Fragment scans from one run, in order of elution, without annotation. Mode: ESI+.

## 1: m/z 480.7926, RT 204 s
133.0863  100 | 177.1130  45 | 89.0616  45 | 221.1389  37 | 124.0822  15 | 472.2844  13 | 265.1725  11 | 199.1288  10 | 134.0954  9 | 87.0451  9

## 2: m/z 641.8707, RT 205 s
133.0875  100 | 633.3657  43 | 177.1115  33 | 633.8620  26 | 349.1784  24 | 195.1242  23 | 283.1747  23 | 243.1165  22 | 175.1058  22 | 589.8537  18

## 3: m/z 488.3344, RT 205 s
488.3358  100 | 471.3228  95 | 133.0848  45 | 89.0592  44 | 103.0388  44 | 472.3185  34 | 261.1332  21 | 221.1363  20 | 80.0561  19 | 161.1304  19

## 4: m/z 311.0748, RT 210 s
156.0766  100 | 156.0110  58 | 108.0455  26 | 245.1033  26 | 218.0239  23 | 92.0504  15 | 155.0677  9 | 230.0782  8 | 173.0571  6 | 154.0647  6

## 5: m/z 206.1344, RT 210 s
188.1288  100 | 102.0596  86 | 76.0775  24 | 188.0825  13 | 188.1824  10 | 189.0892  6 | 190.7930  6

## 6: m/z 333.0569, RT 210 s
272.1506  100 | 149.0566  61 | 331.1155  42 | 290.1585  39 | 331.1947  37 | 107.0823  35 | 275.1742  35 | 197.1669  34 | 211.0624  31 | 271.1723  28

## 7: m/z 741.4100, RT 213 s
177.1105  100 | 133.0890  96 | 738.4628  85 | 503.3032  71 | 569.3314  66 | 721.4166  61 | 739.7104  52 | 437.2307  52 | 732.9075  50 | 718.0641  49

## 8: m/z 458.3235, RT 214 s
441.3040  100 | 456.3141  16 | 228.1176  12 | 133.0852  11 | 423.2902  11 | 263.1860  11 | 103.0736  11 | 442.3148  11 | 205.1414  9 | 195.1313  9

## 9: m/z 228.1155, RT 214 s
211.1411  100 | 212.0996  93 | 74.9589  90

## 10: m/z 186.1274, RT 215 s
163.1154  100 | 145.1050  66 | 127.0969  42 | 163.0778  33 | 164.1153  29 | 128.9508  28 | 140.0683  19 | 162.8501  15 | 135.0124  12 | 97.0289  6

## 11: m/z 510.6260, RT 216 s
133.0885  100 | 89.0613  65 | 508.3200  47 | 327.2116  29 | 177.1098  28 | 239.1506  27 | 111.0492  25 | 99.0437  22 | 371.2322  18 | 135.0787  18

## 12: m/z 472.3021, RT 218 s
455.2806  100 | 139.0726  37 | 176.1079  33 | 147.1041  31 | 82.9495  29 | 99.0466  29 | 226.1037  29 | 279.9673  28 | 117.0913  27 | 219.1242  27

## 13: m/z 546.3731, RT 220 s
133.0863  100 | 529.3575  72 | 147.1042  60 | 523.9897  36 | 177.1104  29 | 303.1526  26 | 544.3764  26 | 228.1319  25 | 531.3821  24 | 252.1350  23

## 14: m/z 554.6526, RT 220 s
552.3378  100 | 133.0871  65 | 551.3392  57 | 177.1107  51 | 89.0596  35 | 371.2148  21 | 113.0580  20 | 503.2948  16 | 472.4475  16 | 240.1415  15

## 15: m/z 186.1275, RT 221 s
145.1032  100 | 163.1134  79 | 127.0962  41 | 99.0791  29 | 169.0868  21 | 127.9751  19 | 146.1031  18 | 163.9404  18 | 144.0055  17 | 164.1189  15

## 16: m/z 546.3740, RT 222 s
529.3626  100 | 133.0863  63 | 544.3646  34 | 177.1091  28 | 191.1266  26 | 530.3676  23 | 145.0905  22 | 351.2417  22 | 395.2639  19 | 163.0697  16

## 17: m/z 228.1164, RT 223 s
124.9708  100 | 209.9990  81 | 113.9635  68 | 211.9129  68

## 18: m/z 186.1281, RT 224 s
163.1151  100 | 145.1062  76 | 186.1277  48 | 127.0957  20 | 99.0618  20 | 81.0726  16 | 145.9555  16 | 181.1241  13 | 163.9447  12 | 141.9482  7

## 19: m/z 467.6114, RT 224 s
133.0880  100 | 87.0507  83 | 215.1250  82 | 177.1143  70 | 435.2559  60 | 166.0988  47 | 103.0365  42 | 199.1349  35 | 365.1056  34 | 266.1054  34

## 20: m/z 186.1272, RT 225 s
163.1152  100 | 145.1054  48 | 127.0937  30 | 164.1183  24 | 146.1042  12 | 99.0617  12 | 181.1258  9 | 145.0000  9 | 126.9549  8 | 180.0242  7

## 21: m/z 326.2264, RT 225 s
240.1579  100 | 308.2266  39 | 165.1261  31 | 254.1680  27 | 233.1605  24 | 137.1455  22 | 251.2056  19 | 95.0880  18 | 145.0995  18 | 285.1472  18

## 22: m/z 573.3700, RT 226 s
133.0836  100 | 177.1127  80 | 337.2250  45 | 571.6740  45 | 480.2848  40 | 297.1628  39 | 89.0557  39 | 554.6832  35 | 316.6694  34 | 117.0887  33

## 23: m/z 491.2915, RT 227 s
177.1141  100 | 89.0561  72 | 145.0504  62 | 131.0687  59 | 309.1845  54 | 159.0822  41 | 139.0713  36 | 133.0969  35 | 270.9639  35 | 459.2732  31

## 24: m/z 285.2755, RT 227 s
163.0690  100 | 113.0942  86 | 93.0715  84 | 191.1088  83 | 183.1811  80 | 241.1463  77 | 137.0577  73 | 285.2728  67 | 173.1355  64 | 267.2140  61

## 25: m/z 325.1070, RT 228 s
163.0595  100 | 145.0496  94 | 85.0305  75 | 127.0393  56 | 133.1019  20 | 145.1249  17 | 184.1250  17 | 237.0881  16 | 115.0377  15 | 213.1671  15

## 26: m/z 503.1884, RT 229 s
503.1913  100 | 87.0430  69 | 145.0537  66 | 422.6707  59 | 500.3873  46 | 422.1694  45 | 133.0885  44 | 252.0839  44 | 188.1260  39 | 80.0567  38

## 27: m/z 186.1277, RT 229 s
186.1307  100 | 163.1146  87 | 145.1046  33 | 127.0997  18 | 181.1302  9 | 160.9781  9 | 161.9740  7 | 164.1185  7 | 100.0646  7 | 142.0607  7

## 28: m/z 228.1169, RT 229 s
228.1184  100 | 163.9433  26

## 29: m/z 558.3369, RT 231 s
133.0867  100 | 177.1107  40 | 89.0612  38 | 558.3414  34 | 215.1273  23 | 221.1336  21 | 222.1423  14 | 216.1295  13 | 541.3235  12 | 437.2302  12

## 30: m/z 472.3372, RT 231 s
455.3169  100 | 472.3405  58 | 103.0800  34 | 147.1007  34 | 193.0510  26 | 470.6572  26 | 470.3238  23 | 187.1370  21 | 133.0851  21 | 383.1939  19

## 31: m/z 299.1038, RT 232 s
81.0491  100 | 141.0704  97 | 109.0985  93 | 257.2406  93 | 247.0993  86 | 265.1717  85 | 227.1734  82 | 282.0274  76 | 134.9675  75 | 254.0822  75

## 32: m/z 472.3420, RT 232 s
455.3187  100 | 193.0484  85 | 470.3112  51 | 237.0760  37 | 175.1306  30 | 262.1113  28 | 117.0940  27 | 281.2001  25 | 470.1646  24 | 311.1099  23

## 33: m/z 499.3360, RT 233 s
147.1051  100 | 161.1151  85 | 103.0757  74 | 89.0590  67 | 191.1224  55 | 206.1458  51 | 133.0913  49 | 365.2617  46 | 309.2248  43 | 134.0920  36

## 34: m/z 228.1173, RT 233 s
228.1207  100 | 186.0916  13 | 151.1114  8 | 183.9196  2

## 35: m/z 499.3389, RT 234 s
193.0490  100 | 237.0755  23 | 89.0578  16 | 281.0930  8 | 497.2813  8 | 133.0872  8 | 194.0521  8 | 177.1172  8 | 488.7628  8 | 238.0819  7

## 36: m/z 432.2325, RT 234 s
228.1191  100 | 355.1454  21 | 244.0887  20 | 408.1701  19 | 182.1065  18 | 133.0867  18 | 157.0914  18 | 345.0949  16 | 329.1568  16 | 123.0850  15

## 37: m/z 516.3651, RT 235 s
499.3470  100 | 514.3585  37 | 228.1183  33 | 101.0630  31 | 507.2022  30 | 237.0688  27 | 193.0508  26 | 291.1015  26 | 500.3492  25 | 433.2719  23

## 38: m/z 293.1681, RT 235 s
247.1711  100 | 229.1597  68 | 293.1724  62 | 232.1541  27 | 147.1160  19 | 233.0729  18 | 249.1734  18 | 248.1636  17 | 134.9776  15 | 211.1511  15

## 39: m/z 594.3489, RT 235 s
177.1139  100 | 133.0870  85 | 89.0620  62 | 221.1391  47 | 155.1031  26 | 243.1526  25 | 178.1180  19 | 353.2260  17 | 426.0191  16 | 278.1588  15

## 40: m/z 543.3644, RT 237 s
193.0512  100 | 321.9315  53 | 133.0850  53 | 533.2990  52 | 535.7631  49 | 541.3189  45 | 258.1575  44 | 327.2028  39 | 195.1266  38 | 337.1647  37

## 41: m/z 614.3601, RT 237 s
133.0855  100 | 177.1128  71 | 327.0992  55 | 221.1420  52 | 176.1179  48 | 415.2468  44 | 242.1739  39 | 265.1618  38 | 162.0849  38 | 232.1586  37

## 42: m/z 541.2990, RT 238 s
193.0492  100 | 237.0712  70 | 541.3032  48 | 133.0867  48 | 205.1427  34 | 532.7915  27 | 383.1572  24 | 90.0652  24 | 149.0216  23 | 196.9525  23

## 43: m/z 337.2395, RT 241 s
234.1831  100 | 279.2371  88 | 174.9537  56 | 212.2032  49 | 111.1184  36 | 229.1615  34 | 142.9398  29 | 213.1388  29 | 181.0256  27 | 234.9793  27

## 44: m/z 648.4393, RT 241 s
646.4252  100 | 629.3690  62 | 337.2540  47 | 623.1283  47 | 631.4283  44 | 89.0636  43 | 198.1766  42 | 117.0553  41 | 129.0986  41 | 88.0419  38

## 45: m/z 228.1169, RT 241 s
228.1196  100 | 196.0962  20 | 186.9469  16 | 211.1716  12 | 159.9356  9 | 219.7706  3

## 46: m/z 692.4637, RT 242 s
133.0865  100 | 644.5176  59 | 147.1037  57 | 221.1345  35 | 644.7314  31 | 549.0459  27 | 199.1172  27 | 134.0843  26 | 690.4001  24 | 129.1005  24

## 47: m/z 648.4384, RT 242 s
631.4370  100 | 337.2666  69 | 117.0539  58 | 626.9080  56 | 615.4881  54 | 134.0921  53 | 517.1803  53 | 381.2002  47 | 598.5822  46 | 324.0299  45

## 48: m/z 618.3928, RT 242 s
618.3987  100 | 558.0129  36 | 131.0701  35 | 601.3661  33 | 134.0972  31 | 193.0466  27 | 175.1046  24 | 583.6779  24 | 335.1467  23 | 149.0223  21

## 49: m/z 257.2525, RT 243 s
212.2018  100 | 213.2047  17 | 155.1406  12 | 129.0892  11 | 184.2057  11 | 205.1917  7 | 152.1034  2

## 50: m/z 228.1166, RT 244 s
186.9561  100 | 163.1624  82 | 128.9609  79 | 123.1179  72 | 181.1786  50

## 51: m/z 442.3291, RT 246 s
425.3084  100 | 426.3105  46 | 193.0531  42 | 175.1294  38 | 362.1639  22 | 427.2522  21 | 262.1054  20 | 161.0630  19 | 196.0841  19 | 133.0935  19

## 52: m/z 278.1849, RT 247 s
233.1323  100 | 218.1073  33 | 191.0844  32 | 91.0546  25 | 234.1376  24 | 117.0705  20 | 205.1031  20 | 179.0842  18 | 105.0710  18 | 190.0778  11

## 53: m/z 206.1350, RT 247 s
188.1274  100 | 170.1185  92 | 153.1330  40 | 189.1005  36 | 194.2087  32 | 130.0645  23 | 171.1301  18 | 153.9822  16

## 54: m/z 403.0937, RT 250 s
193.0500  100 | 385.0925  62 | 341.0681  39 | 359.0770  34 | 237.0742  33 | 342.0679  12 | 194.0515  11 | 386.0925  10 | 360.0763  8 | 149.0256  8

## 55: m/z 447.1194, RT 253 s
237.0734  100 | 385.0877  96 | 429.1276  53 | 341.0639  41 | 193.0522  40 | 225.1711  37 | 280.9881  33 | 326.0810  33 | 359.1036  29 | 222.9895  28

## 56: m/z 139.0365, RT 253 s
139.0394  100 | 121.0285  19 | 95.0507  13 | 96.0576  2 | 96.0913  2 | 94.0395  2 | 95.0748  1

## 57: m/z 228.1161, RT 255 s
228.1174  100 | 188.9735  14 | 217.4927  3

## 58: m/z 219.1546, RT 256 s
201.1483  100 | 127.1118  79 | 202.1511  15 | 145.1223  9 | 219.1575  9 | 128.1141  4 | 75.0471  3 | 109.1007  3 | 201.1936  2 | 103.0760  2

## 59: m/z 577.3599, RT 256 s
359.2161  100 | 241.1393  20 | 400.2424  18 | 341.2054  18 | 193.0509  18 | 133.0870  15 | 177.1104  13 | 89.0603  10 | 323.2006  10 | 361.2135  8

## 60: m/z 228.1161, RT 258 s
228.1182  100 | 157.0979  20 | 114.9631  19 | 212.0678  16 | 192.9941  14 | 154.9039  12 | 209.9360  12

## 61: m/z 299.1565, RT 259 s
253.1925  100 | 251.1759  47 | 143.0824  40 | 179.1042  27 | 252.1653  27 | 117.0691  27 | 145.1028  26 | 199.1486  24 | 257.1841  22 | 171.0796  15

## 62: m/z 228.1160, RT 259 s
125.0995  100 | 202.0956  98 | 211.0588  57 | 114.9627  48 | 187.1251  25

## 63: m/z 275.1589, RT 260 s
229.1620  100 | 231.1745  47 | 173.0956  46 | 147.0809  42 | 159.0798  30 | 135.1148  28 | 149.1013  24 | 257.1589  24 | 259.1719  24 | 203.1764  21

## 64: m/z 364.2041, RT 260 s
364.2090  100 | 185.1320  36 | 265.1798  35 | 91.0572  34 | 202.1183  33 | 119.0761  32 | 347.2618  30 | 301.1901  28 | 163.1189  28 | 347.1871  27

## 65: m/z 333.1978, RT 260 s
331.1909  100 | 315.1977  37 | 203.1059  34 | 287.2047  20 | 187.1119  20 | 184.1741  18 | 186.1062  18 | 203.0804  17 | 228.2295  16 | 171.1158  15

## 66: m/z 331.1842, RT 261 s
203.1064  100 | 215.1067  19 | 313.1864  16 | 267.1689  14 | 171.0804  13 | 188.0824  10 | 269.1891  9 | 204.1085  9 | 257.1889  9 | 229.1226  8

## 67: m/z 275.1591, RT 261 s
275.1614  100 | 137.0995  19 | 167.1429  19 | 229.1594  17 | 173.0995  17 | 172.0827  16 | 229.0817  15 | 233.0669  14 | 259.1639  12 | 123.0812  11

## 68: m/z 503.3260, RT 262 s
193.0529  100 | 89.0609  87 | 133.0863  66 | 197.1239  39 | 161.1207  38 | 242.1177  37 | 313.1851  37 | 138.0372  33 | 155.1007  33 | 228.1212  33

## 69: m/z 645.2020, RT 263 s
255.1845  100 | 397.2280  89 | 292.9133  78 | 193.0479  77 | 626.3831  77 | 243.1321  71 | 133.0774  68 | 194.0499  68 | 306.1421  68 | 217.0381  67

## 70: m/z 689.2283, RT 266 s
689.2382  100 | 355.2032  51 | 568.3320  40 | 186.1265  39 | 217.1335  39 | 143.1221  36 | 193.0487  34 | 285.1295  33 | 403.2518  32 | 290.2531  32

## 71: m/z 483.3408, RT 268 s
147.1006  100 | 175.1289  93 | 297.1251  49 | 190.0490  45 | 101.0639  45 | 197.1498  41 | 480.2538  41 | 467.2932  39 | 99.0795  39 | 438.2298  38

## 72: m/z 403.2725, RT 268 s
270.2430  100 | 271.2469  17 | 226.2158  6 | 199.1402  3 | 359.2742  2 | 113.0964  2 | 193.0470  2 | 215.9276  2 | 205.1673  2 | 195.1241  2

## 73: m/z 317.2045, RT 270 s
299.1997  100 | 253.1937  63 | 271.2054  59 | 255.2068  38 | 123.1164  25 | 211.1426  24 | 254.1951  22 | 124.1229  18 | 233.1238  17 | 196.1286  15

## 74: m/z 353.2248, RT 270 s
335.2205  100 | 289.2156  87 | 271.2035  40 | 243.2095  31 | 290.2165  31 | 336.2278  22 | 307.2250  21 | 317.2103  21 | 173.1334  19 | 333.2043  15

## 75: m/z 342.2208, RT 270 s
249.1828  100 | 268.1904  55 | 228.1268  52 | 323.0472  49 | 125.0939  41 | 203.1779  34 | 196.9981  32 | 204.0894  31 | 340.1853  30 | 309.2278  27

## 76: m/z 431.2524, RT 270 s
228.1196  100 | 397.2053  64 | 375.2077  50 | 429.2838  42 | 147.0995  39 | 173.1342  37 | 373.1936  36 | 428.2830  36 | 391.1719  35 | 353.1731  33

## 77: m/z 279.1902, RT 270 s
139.1131  100 | 254.1488  82 | 215.1794  65 | 107.0834  63 | 242.0800  63 | 163.1142  62 | 261.1461  60 | 216.1881  56 | 237.1192  47 | 131.0855  47

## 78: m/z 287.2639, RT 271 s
226.2159  100 | 227.2193  16 | 270.2428  12 | 271.2460  2

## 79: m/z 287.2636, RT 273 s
226.2161  100 | 270.2420  14 | 227.2211  12 | 271.2498  5 | 247.1490  3 | 202.1668  3 | 88.0757  2 | 272.2434  2 | 285.2797  2 | 204.7923  2

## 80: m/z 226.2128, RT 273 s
116.9965  100

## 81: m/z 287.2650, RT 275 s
226.2128  100 | 253.1871  50 | 201.1817  36 | 241.1934  32 | 227.2166  31 | 258.2080  30 | 172.1045  29 | 231.0676  29 | 243.1670  28 | 229.1558  28

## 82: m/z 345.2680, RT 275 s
226.2154  100 | 227.2182  12 | 240.2282  7 | 95.0835  3 | 286.1676  3 | 327.1964  3 | 133.0857  2 | 323.1094  2 | 96.9238  2 | 273.1151  2

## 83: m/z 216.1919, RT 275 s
216.1957  100 | 137.1351  10 | 200.1688  7 | 198.1889  7 | 87.9849  3

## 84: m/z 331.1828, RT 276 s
331.1869  100 | 329.2815  84 | 226.2197  33 | 187.0751  31 | 269.1896  31 | 147.1122  18 | 157.0017  17 | 287.2139  17 | 129.1030  16 | 209.0831  16

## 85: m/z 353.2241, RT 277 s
335.2192  100 | 261.2197  52 | 307.2299  46 | 243.2113  35 | 333.2052  34 | 336.2292  26 | 175.1467  21 | 173.1302  14 | 289.2144  14 | 262.2252  10

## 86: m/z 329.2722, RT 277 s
327.1710  100 | 147.1143  69 | 266.2367  64 | 327.1400  55 | 257.1113  54 | 251.1657  50 | 84.0842  49 | 130.0872  49 | 169.1484  47 | 283.2868  44

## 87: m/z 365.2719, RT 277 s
307.2727  100 | 262.2114  37 | 240.2320  35 | 308.2794  20 | 126.0518  16 | 347.1964  8 | 242.2339  6 | 315.1656  6 | 151.1018  5 | 158.0787  5

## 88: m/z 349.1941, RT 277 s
333.2084  100 | 287.2007  24 | 241.1996  18 | 305.2143  15 | 199.1175  15 | 303.2002  15 | 273.1808  14 | 115.0779  13 | 145.1007  12 | 333.1668  12

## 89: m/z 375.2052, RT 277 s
373.1895  100 | 343.7276  26 | 88.0766  25 | 287.2009  25 | 111.0415  24 | 129.0575  23 | 96.0935  22 | 305.1805  22 | 173.0766  21 | 85.0249  21

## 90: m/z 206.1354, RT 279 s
206.1382  100 | 170.1207  15 | 102.0560  11 | 103.0754  7 | 189.1333  6 | 188.1255  6 | 171.1194  5

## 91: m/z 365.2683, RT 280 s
349.2602  100 | 240.2286  82 | 307.2733  66 | 259.2036  59 | 302.1139  57 | 203.1448  52 | 237.0513  52 | 359.9784  52 | 309.1492  50 | 260.1749  44

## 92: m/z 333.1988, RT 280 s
289.2178  100 | 219.1416  74 | 183.1211  69 | 271.2031  66 | 203.1471  62 | 333.2024  60 | 263.1641  59 | 139.1138  53 | 289.1830  51 | 305.2080  51

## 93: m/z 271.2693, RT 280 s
240.2344  100 | 240.2522  98 | 91.0511  85 | 195.0838  82 | 110.1075  75 | 235.1752  72 | 254.2474  52

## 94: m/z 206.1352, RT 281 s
188.1308  100 | 170.1151  38 | 102.0588  33 | 188.9848  24 | 189.1248  15 | 187.9837  12 | 121.1010  8

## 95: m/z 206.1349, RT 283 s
206.1386  100 | 188.1326  14 | 102.0557  12 | 170.1208  10 | 175.0921  6 | 158.1204  5 | 113.0574  5 | 95.0475  4

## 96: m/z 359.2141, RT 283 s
357.2073  100 | 115.0877  85 | 359.2143  69 | 297.2477  60 | 226.2139  41 | 172.2188  29 | 287.2694  29 | 239.1708  26 | 341.2082  26 | 226.1876  25

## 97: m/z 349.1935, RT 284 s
347.1822  100 | 285.1866  86 | 333.2096  83 | 291.1579  65 | 243.1683  52 | 332.1918  46 | 222.1373  44 | 201.1064  43 | 299.1130  40 | 205.1160  40

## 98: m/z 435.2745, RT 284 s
228.1209  100 | 85.0287  23 | 191.1289  22 | 199.1176  21 | 296.6965  21 | 115.0755  20 | 325.2472  20 | 139.0517  18 | 389.2856  18 | 215.1777  16

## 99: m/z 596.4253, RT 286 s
133.0904  100 | 270.2429  92 | 87.0428  75 | 193.0467  63 | 382.2419  60 | 341.0703  59 | 428.2446  54 | 345.2039  53 | 281.1021  51 | 177.1187  48

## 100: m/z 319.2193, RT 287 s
173.1301  100 | 273.2217  95 | 212.2356  92 | 301.2142  84 | 302.2221  70 | 213.2461  66 | 317.2082  58 | 201.1658  51 | 255.2068  45 | 109.1042  44

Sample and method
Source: Homo sapiens
Acquired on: maXis
Preparation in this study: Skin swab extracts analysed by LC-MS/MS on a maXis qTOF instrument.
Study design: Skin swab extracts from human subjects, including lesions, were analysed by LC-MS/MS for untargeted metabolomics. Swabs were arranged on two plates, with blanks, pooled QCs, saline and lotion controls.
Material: skin swab extract
Title: skin swabs
